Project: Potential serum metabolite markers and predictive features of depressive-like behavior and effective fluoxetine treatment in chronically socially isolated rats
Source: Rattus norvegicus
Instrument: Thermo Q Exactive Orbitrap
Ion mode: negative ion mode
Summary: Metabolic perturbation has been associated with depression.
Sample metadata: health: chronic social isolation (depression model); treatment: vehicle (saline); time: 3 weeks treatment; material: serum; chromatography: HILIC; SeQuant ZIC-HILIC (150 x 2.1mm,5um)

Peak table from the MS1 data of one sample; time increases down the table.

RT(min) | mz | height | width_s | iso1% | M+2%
24.33 | 168.837 | 5.3e5 | 43 | - | -
24.33 | 129.057 | 2.7e5 | 17 | - | -
24.33 | 174.830 | 1.5e5 | 43 | - | -
24.33 | 197.853 | 6.0e4 | 43 | 8 | 45
24.33 | 195.856 | 4.5e4 | 46 | - | -
24.33 | 193.840 | 4.1e4 | 43 | - | -
24.33 | 222.873 | 8.8e3 | 50 | - | -
24.33 | 246.852 | 7.3e3 | 23 | - | -
24.39 | 121.031 | 1.2e5 | 50 | - | -
24.39 | 140.869 | 1.1e4 | 23 | - | -
24.39 | 184.859 | 8.7e3 | 43 | - | -
24.39 | 178.824 | 8.5e3 | 37 | - | -
24.44 | 118.905 | 2.4e5 | 17 | - | -
24.44 | 73.971 | 6.6e4 | 154 | - | -
24.44 | 94.973 | 5.0e4 | 691 | - | -
24.44 | 144.944 | 2.5e4 | 524 | - | -
24.44 | 103.953 | 7.7e3 | 160 | - | -
24.44 | 264.797 | 7.3e3 | 40 | - | -
24.44 | 152.955 | 6.9e3 | 43 | - | -
24.50 | 146.940 | 3.5e5 | 226 | - | -
24.50 | 334.880 | 1.5e4 | 80 | - | -
24.50 | 197.836 | 1.0e4 | 37 | - | -
24.55 | 160.843 | 5.7e5 | 23 | - | -
24.55 | 78.919 | 9.2e3 | 63 | - | -
24.66 | 302.942 | 1.3e4 | 117 | - | -
24.66 | 121.072 | 1.0e4 | 256 | - | -
24.66 | 178.816 | 9.8e3 | 167 | - | -
24.72 | 75.009 | 3.4e5 | 43 | - | -
24.72 | 116.909 | 2.0e5 | 67 | - | -
24.72 | 89.048 | 5.7e4 | 40 | - | -
24.72 | 144.961 | 5.6e4 | 525 | - | -
24.72 | 89.004 | 3.0e4 | 17 | - | -
24.72 | 126.021 | 2.5e4 | 47 | - | -
24.72 | 144.068 | 1.9e4 | 160 | - | -
24.72 | 113.985 | 1.1e4 | 13 | - | -
24.72 | 88.989 | 8.6e3 | 144 | - | -
24.72 | 402.867 | 7.6e3 | 66 | - | -
24.77 | 188.950 | 8.4e4 | 522 | - | -
24.77 | 368.950 | 9.4e3 | 276 | - | -
24.83 | 326.903 | 1.5e4 | 50 | - | -
